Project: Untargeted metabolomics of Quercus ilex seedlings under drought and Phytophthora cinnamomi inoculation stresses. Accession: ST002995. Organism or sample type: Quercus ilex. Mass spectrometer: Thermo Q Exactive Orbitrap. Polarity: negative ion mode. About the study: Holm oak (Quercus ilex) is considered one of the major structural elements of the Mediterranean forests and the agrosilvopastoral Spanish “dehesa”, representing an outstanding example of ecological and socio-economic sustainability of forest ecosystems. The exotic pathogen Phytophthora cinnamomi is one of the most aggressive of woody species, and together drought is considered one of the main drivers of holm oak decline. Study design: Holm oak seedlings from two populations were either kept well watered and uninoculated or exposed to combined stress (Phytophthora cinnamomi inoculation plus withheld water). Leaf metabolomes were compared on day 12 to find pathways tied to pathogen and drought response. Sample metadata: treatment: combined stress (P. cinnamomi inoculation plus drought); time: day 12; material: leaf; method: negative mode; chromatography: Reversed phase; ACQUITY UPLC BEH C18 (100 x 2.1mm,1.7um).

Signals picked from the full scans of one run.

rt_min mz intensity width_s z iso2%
1.33 767.0921 4.5e5 5 2 -
1.35 133.0141 1.5e6 51 - -
1.35 103.0400 6.5e5 7 - -
1.35 515.0166 5.4e5 4 - -
1.36 76.2866 7.2e5 6 - -
1.36 364.1247 5.6e5 7 - -
1.38 761.5096 5.7e5 6 2 -
1.38 274.0569 5.6e5 6 - -
1.39 664.0701 3.7e6 4 2 -
1.39 697.0561 3.4e6 6 2 -
1.39 685.0574 2.3e6 6 2 -
1.39 76.2322 2.0e6 3 - -
1.39 746.0446 1.3e6 7 2 -
1.39 76.2312 1.2e6 5 - -
1.39 165.0556 9.2e5 12 1 -
1.39 393.0805 8.9e5 9 - -
1.39 132.9234 5.2e5 15 - -
1.39 76.3437 4.5e5 4 - -
1.40 735.5236 1.3e6 6 2 -
1.42 78.9590 3.7e6 3 - -
1.42 637.0577 1.8e6 9 2 -
1.43 773.0919 2.2e6 7 2 -
1.43 282.0843 1.4e6 4 - -
1.43 881.0456 9.5e5 4 1 -
1.43 346.0777 7.7e5 5 - -
1.45 182.0459 3.5e6 4 1 -
1.45 745.1808 2.1e6 4 1 -
1.45 715.1913 6.7e5 3 - -
1.45 463.4919 4.5e5 4 2 -
1.47 78.9590 4.2e6 3 - -
1.47 685.1830 7.3e5 5 1 -
1.49 523.0437 1.1e6 5 2 -
1.50 609.1250 1.2e6 6 1 -
1.50 535.0622 7.9e5 6 2 -
1.50 457.0601 5.2e5 5 - -
1.52 441.0443 2.5e6 6 1 -
1.52 186.0771 2.0e6 7 1 -
1.52 543.0403 5.6e5 7 2 -
1.52 341.0511 5.2e5 5 - -
1.52 445.1564 4.6e5 4 - -
1.53 147.0662 1.6e6 10 - -
1.53 581.0374 7.6e5 8 2 -
1.54 201.0404 1.7e6 10 1 -
1.54 671.0961 5.6e5 5 2 -
1.54 649.0687 4.9e5 15 1 -
1.56 205.0353 3.1e6 11 1 -
1.56 407.0436 9.6e5 4 2 -
1.56 815.0945 7.6e5 4 1 -
1.57 235.0458 1.2e6 6 - -
1.57 197.0454 9.6e5 9 1 -
1.60 421.1351 3.6e6 5 1 -
1.60 473.1069 1.0e6 5 - -
1.60 694.0623 7.7e5 5 2 -
1.60 620.0729 7.5e5 11 2 -
1.61 221.0666 4.5e5 6 - -
1.63 112.9817 2.0e6 24 - -
1.63 480.0257 6.4e5 4 2 -
1.64 881.1931 7.7e5 9 1 22
1.64 751.1513 5.1e5 14 - -
1.64 574.9958 4.7e5 7 2 -
1.65 477.0192 3.5e6 5 2 -
1.65 515.0163 3.4e6 5 2 -
1.65 526.0072 1.9e6 5 2 -
1.65 465.0203 1.8e6 5 2 -
1.65 538.4892 1.4e6 6 2 -
1.65 633.0731 1.4e6 5 1 -
1.65 1031.0405 9.5e5 4 1 10
1.65 933.5651 9.2e5 3 - -
1.65 269.0302 7.1e5 7 - -
1.65 474.0256 6.7e5 6 2 -
1.65 473.0177 5.7e5 4 2 -
1.67 265.0928 4.1e6 12 1 -
1.67 363.0692 8.5e5 12 - -
1.68 297.1189 7.7e5 14 1 -
1.68 113.0250 7.7e5 7 - -
1.68 347.0980 7.2e5 7 1 13
1.69 96.9601 2.3e6 12 - -
1.69 550.0310 1.7e6 6 2 -
1.69 309.1189 4.4e5 21 - -
1.72 645.1880 2.3e6 5 1 -
1.75 147.0662 2.9e6 7 - -
1.76 315.0721 1.2e6 20 1 -
1.80 881.0455 2.3e6 6 1 13
1.80 783.5700 9.2e5 3 1 -
1.80 463.4920 6.8e5 7 2 -
1.80 585.0583 6.3e5 7 2 -
1.80 851.0562 5.2e5 7 1 -
1.80 547.0609 5.0e5 7 2 -
1.80 390.0227 4.8e5 6 2 -
1.82 611.0673 4.8e5 7 2 -
1.83 317.0510 8.8e5 7 - -
1.84 167.0348 3.2e6 8 1 -
1.84 475.0335 9.2e5 7 2 -
1.86 123.0450 2.2e6 8 1 -
1.87 401.1086 3.0e6 6 1 3
1.87 411.0236 2.1e6 6 1 -
1.87 205.0352 2.1e6 12 1 -
1.87 325.1069 1.4e6 7 1 -
1.87 602.0623 5.4e5 44 - -
1.87 265.0117 5.0e5 10 - -
1.90 451.1455 9.8e5 7 1 -
1.90 278.0279 9.5e5 7 1 -
1.91 125.0242 2.0e6 128 - -
1.91 164.0352 1.1e6 8 - -
1.91 234.0981 5.7e5 13 - -
1.93 112.9816 2.0e6 17 - -
1.93 647.2034 5.2e5 6 1 -
1.94 147.0662 1.1e6 8 - -
1.94 371.0980 5.0e5 7 1 -
1.95 112.9817 2.2e6 30 - -
1.99 865.1983 2.2e6 14 1 16
1.99 142.9749 1.6e6 12 - -
1.99 773.0920 5.2e5 6 2 -
2.01 173.0817 1.1e6 14 1 -
2.01 903.1262 8.0e5 7 1 21
2.01 297.1188 7.2e5 16 - -
2.01 296.0772 4.8e5 13 1 -
2.03 96.9601 2.3e6 11 - -
2.05 680.1012 4.6e5 9 2 -
2.08 117.0556 1.7e6 10 1 -
2.08 117.9286 1.2e6 12 - -
2.09 441.0443 2.8e6 8 1 5
2.09 457.0600 9.6e5 6 1 -
2.09 341.0514 6.6e5 7 1 -
2.10 532.0491 1.4e6 15 2 -
2.10 381.1301 6.6e5 10 1 -
2.14 111.0088 7.0e5 20 - -
2.16 187.0247 4.6e5 16 - -
2.18 142.9749 1.5e6 13 - -
2.20 587.0441 6.6e5 14 2 -
2.21 576.0531 2.1e6 10 2 -
2.21 117.9286 1.3e6 11 - -
2.21 538.0556 7.9e5 10 2 -
2.21 526.0567 5.5e5 9 2 -
2.25 576.5233 4.5e5 11 1 -
2.27 164.0716 1.0e6 12 - -
2.37 112.9820 1.7e6 27 - -
2.37 142.9749 1.7e6 7 - -
2.41 145.9307 1.1e6 71 - -
2.41 239.9029 9.0e5 75 - -
2.43 117.9286 1.5e6 29 - -
2.44 176.9358 4.1e6 94 - -
2.44 292.9234 6.1e5 65 - -
2.45 198.9363 2.3e6 101 - -
2.48 241.8920 4.3e6 82 - -
2.48 198.9178 7.2e5 91 - -
2.50 314.9052 1.3e6 70 - -
2.50 291.8744 1.0e6 68 - -
2.50 228.0512 6.0e5 22 1 -
2.50 336.8870 5.5e5 69 - -
2.51 247.8577 8.0e5 68 - -
2.51 114.9339 6.9e5 106 - -
2.51 293.8635 6.5e5 49 - -
2.55 142.9749 1.6e6 33 - -
2.56 204.9021 1.0e6 81 - -
2.63 98.9738 6.1e5 153 - -
2.63 401.0279 4.9e5 12 1 -
2.63 368.0618 4.8e5 15 - -
2.64 144.9233 1.0e6 47 - -
2.64 343.0399 7.0e5 16 1 -
2.66 303.0508 2.9e6 15 1 4
2.66 373.0537 1.3e6 11 1 -
2.66 423.0018 6.6e5 16 1 -
2.66 425.0255 4.3e5 13 - -
2.66 449.9890 4.3e5 12 - -
2.67 341.0429 2.0e6 15 - -
2.67 131.0348 1.1e6 16 - -
2.69 101.0243 7.8e5 7 - -
2.69 112.4178 4.4e5 14 - -
2.71 96.9601 2.2e6 13 - -
2.71 435.0930 4.9e5 13 1 -
2.73 112.9818 2.0e6 19 - -
2.73 113.5569 4.6e5 10 - -
2.74 190.9284 4.7e5 153 - -
2.77 154.9281 6.2e5 81 - -
2.81 112.9822 2.0e6 10 - -
2.81 117.9286 1.4e6 12 - -
2.81 194.9057 5.9e5 72 - -
2.83 285.9084 8.2e5 75 - -
2.83 134.8945 8.2e5 70 - -
2.85 212.9107 7.7e5 55 - -
2.85 284.9158 7.3e5 72 - -
2.88 96.9601 1.7e6 41 - -
2.88 401.1086 1.5e6 10 1 -
2.88 473.1066 1.1e6 10 1 -
2.88 226.9274 5.1e5 106 - -
2.89 421.1351 4.0e6 9 1 4
2.92 145.9307 1.3e6 32 - -
2.92 309.8793 9.1e5 73 - -
2.93 174.9560 1.7e6 81 - -
2.93 232.9442 1.1e6 88 - -
2.97 173.0818 2.6e6 7 1 -
2.97 248.9602 7.6e5 50 - -
2.98 180.9730 5.3e5 108 - -
3.01 295.1032 3.0e6 6 1 -
3.01 390.1040 6.7e5 5 - -
3.02 691.1068 2.3e6 7 1 10
3.02 591.1144 1.2e6 7 - -
3.02 661.1175 5.5e5 7 1 -
3.04 303.0509 1.0e6 6 1 -
3.05 483.0780 6.7e5 4 1 -
3.08 315.0721 5.5e5 5 - -
3.09 782.0607 2.5e6 3 2 -
3.09 351.1295 8.1e5 5 - -
3.11 585.0585 1.1e6 3 2 -
3.11 547.0609 9.5e5 4 2 -
3.11 535.0621 9.4e5 4 2 -
3.11 596.0489 5.2e5 4 2 -
3.11 585.5284 4.7e5 5 2 -
3.12 112.9819 2.0e6 21 - -
3.12 117.0555 5.8e5 7 - -
3.13 423.0336 3.1e6 5 1 6
3.13 439.0493 1.6e6 5 1 -
3.13 323.0407 7.6e5 4 - -
3.13 153.0556 5.1e5 7 - -
3.13 261.0073 5.0e5 4 - -
3.13 347.0381 4.6e5 3 - -
3.13 393.0439 4.5e5 5 - -
3.15 197.0455 7.9e5 7 - -
3.16 773.0919 1.3e6 3 2 -
3.18 503.1176 3.9e6 6 1 5
3.18 405.1401 2.0e6 5 1 -
3.18 519.1329 1.1e6 7 1 -
3.18 479.1406 8.3e5 4 - -
3.18 441.1168 7.9e5 4 - -
3.18 473.1276 6.5e5 4 1 -
3.18 357.1187 5.5e5 4 - -
3.18 245.0430 5.2e5 5 - -
3.19 691.1077 1.2e6 3 - -
3.19 230.0127 8.5e5 6 1 -
3.19 754.0913 7.5e5 4 2 -
3.19 112.4195 4.3e5 12 - -
3.22 316.0327 3.6e6 3 2 -
3.22 475.0336 2.6e6 3 2 -
3.22 112.9822 1.7e6 17 - -
3.22 643.1278 7.6e5 4 1 -
3.22 795.0826 6.5e5 5 2 -
3.22 731.0503 5.5e5 3 - -
3.22 693.0550 5.5e5 4 2 -
3.22 741.1672 4.8e5 4 - -
3.23 701.0710 1.6e6 3 2 -
3.23 113.5560 4.4e5 11 - -
3.25 735.0538 2.6e6 3 2 -
3.25 697.0563 1.8e6 3 2 -
3.25 685.0573 1.7e6 3 2 -
3.25 76.2322 7.4e5 3 - -
3.25 76.2309 5.9e5 3 - -
3.25 746.0447 5.6e5 3 2 -
3.25 481.0991 4.7e5 8 - -
3.25 76.2879 4.6e5 3 - -
3.26 198.0771 3.1e6 7 1 -
3.26 156.0665 2.7e6 8 1 -
3.26 112.9816 1.8e6 25 - -
3.26 843.0967 8.9e5 3 2 -
3.26 123.0450 8.1e5 6 - -
3.26 112.4181 4.7e5 21 - -
3.26 113.5573 4.7e5 15 - -
3.26 296.0538 4.6e5 5 - -
3.28 309.1190 4.0e6 6 1 -
3.28 680.1015 3.9e6 4 2 -
3.28 550.0312 2.9e6 3 2 -
3.28 528.0361 1.1e6 4 2 -
3.28 479.0831 5.8e5 3 - -
3.28 609.1249 5.6e5 10 1 -
3.28 114.0558 5.2e5 9 - -
3.28 407.0961 4.9e5 4 - -
3.28 729.0907 4.8e5 4 - -
3.28 549.0234 4.7e5 3 2 -
3.28 229.0327 4.4e5 3 - -
3.29 782.0605 3.0e6 4 2 -
3.29 672.1037 1.1e6 3 2 -
3.29 783.5688 1.0e6 3 - -
3.30 754.0913 8.2e5 5 2 -
3.30 659.0487 8.1e5 3 2 -
3.30 609.0522 6.3e5 5 2 -
3.30 621.0514 6.3e5 4 2 -
3.32 318.1006 1.2e6 6 1 -
3.32 363.1296 8.0e5 3 - -
3.32 439.0550 7.7e5 7 - -
3.32 313.0565 4.4e5 5 - -
3.33 481.1385 1.2e6 4 1 -
3.33 463.1095 7.2e5 3 - -
3.33 597.1066 7.2e5 4 2 -
3.34 611.0664 3.1e6 6 2 -
3.34 671.0966 1.9e6 3 2 -
3.34 660.0559 5.8e5 4 2 -
3.36 323.1346 1.7e6 7 1 -
3.37 487.1095 3.5e6 3 1 -
3.37 401.1087 2.7e6 8 1 -
3.37 830.0973 2.6e6 5 2 -
3.37 881.0456 1.5e6 5 1 13
3.37 783.5699 1.3e6 3 - -
3.37 463.4922 7.8e5 4 2 -
3.37 305.1605 7.2e5 6 - -
3.37 897.1882 6.9e5 4 1 -
3.37 390.0229 6.2e5 3 2 -
3.37 585.0863 6.0e5 3 - -
3.37 851.0564 5.1e5 4 1 -
3.37 781.0524 5.1e5 3 - -
3.37 425.0248 4.6e5 3 2 -
3.37 994.1007 4.4e5 9 2 -
3.39 218.1033 2.0e6 6 1 -
3.39 483.0781 1.2e6 9 1 -
3.40 117.0556 2.6e6 2 1 -
3.40 514.0385 1.1e6 4 2 -
3.40 592.1222 5.9e5 8 2 -
3.40 528.0359 5.4e5 5 2 -
3.40 360.1299 4.7e5 8 - -
3.41 335.1346 6.9e5 4 - -
3.41 189.0404 5.9e5 5 - -
3.43 576.1272 3.7e6 5 2 -
3.43 497.1302 2.3e6 4 1 -
3.43 299.0771 1.4e6 5 1 -
3.43 748.1097 1.3e6 3 2 -
3.43 549.1024 8.8e5 4 - -
3.43 680.1012 6.2e5 4 2 -
3.43 466.9892 5.4e5 8 1 -
3.44 78.9590 2.9e6 24 - -
3.44 443.1770 1.6e6 4 1 -
3.44 198.0407 5.9e5 5 - -
3.44 625.1160 5.8e5 4 2 -
3.46 475.0336 2.8e6 8 1 -
3.46 536.0699 2.6e6 4 2 -
3.46 533.0700 1.6e6 6 1 -
3.46 541.0257 1.3e6 4 2 -
3.46 928.1077 5.8e5 3 2 -
3.46 503.0808 5.1e5 4 - -
3.47 184.0614 8.0e5 6 - -
3.48 849.1282 1.5e6 4 1 9
3.48 279.1083 7.9e5 5 - -
3.50 327.0508 4.1e6 4 1 -
3.50 561.0650 3.5e6 8 1 6
3.50 610.0593 1.8e6 7 2 -
3.50 509.0932 1.5e6 4 1 -
3.50 531.0754 9.3e5 4 - -
3.50 978.1413 7.0e5 3 2 -
3.50 395.1345 5.4e5 8 1 -
3.50 732.0958 4.4e5 5 2 -
3.51 451.1244 2.8e6 4 1 -
3.51 834.1099 9.2e5 4 2 -
3.51 731.0501 8.3e5 4 1 -
3.51 631.0590 5.7e5 2 1 -
3.53 405.0823 1.3e6 7 1 -
3.54 662.0417 1.6e6 7 2 -
3.54 677.5069 6.3e5 5 2 -
3.54 647.0475 5.5e5 7 2 -
3.55 651.5212 2.0e6 5 2 -
3.55 659.0596 1.0e6 4 2 -
3.55 609.0519 7.4e5 7 2 -
3.55 674.5233 5.9e5 5 2 -
3.55 619.0639 5.6e5 6 2 -
3.57 204.0300 2.2e6 7 1 -
3.58 881.1934 3.5e6 3 1 16
3.58 467.1193 2.2e6 3 1 -
3.58 617.0688 1.5e6 4 2 -
3.58 433.0985 8.3e5 4 1 -
3.58 773.0721 6.3e5 2 - -
3.58 123.0450 5.0e5 4 - -
3.60 584.1247 1.9e6 8 2 -
3.60 211.0611 1.4e6 4 - -
3.60 620.0727 1.2e6 3 2 -
3.60 481.1383 1.2e6 4 1 -
3.60 216.9283 9.0e5 5 - -
3.60 96.9600 8.4e5 28 - -
3.60 1039.2147 6.3e5 3 - -
3.61 353.0876 3.1e6 5 1 -
3.61 112.9820 1.9e6 24 - -
3.61 221.9467 5.9e5 8 - -
3.62 754.0912 1.6e6 9 2 -
3.62 663.1359 8.5e5 4 2 -
3.62 279.1084 8.5e5 5 - -
3.62 313.0564 8.0e5 5 - -
3.62 672.0676 4.6e5 7 2 -
3.64 475.0336 3.1e6 6 2 -
3.64 419.0983 1.3e6 8 1 -
3.64 951.0745 1.3e6 4 1 17
3.64 443.1769 1.2e6 5 - -
3.64 606.1615 8.6e5 3 - -
3.64 618.0560 6.5e5 5 - -
3.64 315.1085 5.0e5 4 - -
3.64 764.1046 4.4e5 8 2 -
3.65 576.1260 2.7e6 4 2 -
3.65 145.0505 7.5e5 5 - -
3.65 395.1345 4.8e5 5 - -
3.65 697.0952 4.7e5 7 1 -
3.67 671.0976 1.0e6 3 2 -
3.67 183.0297 9.6e5 5 - -
3.67 723.1565 8.7e5 6 1 -
3.68 599.1164 1.7e6 6 1 9
3.68 203.0560 1.5e6 4 - -
3.68 465.1036 1.2e6 6 1 -
3.68 577.1734 6.7e5 10 - -
3.68 676.0521 5.6e5 6 1 -
3.68 785.0844 4.9e5 3 - -
3.70 953.1415 7.1e5 6 2 -
3.70 633.0727 6.9e5 5 - -
3.70 113.5562 4.6e5 4 - -
3.71 433.0774 2.8e6 5 1 -
3.71 708.0786 2.2e6 5 2 -
3.71 479.0829 2.0e6 5 1 -
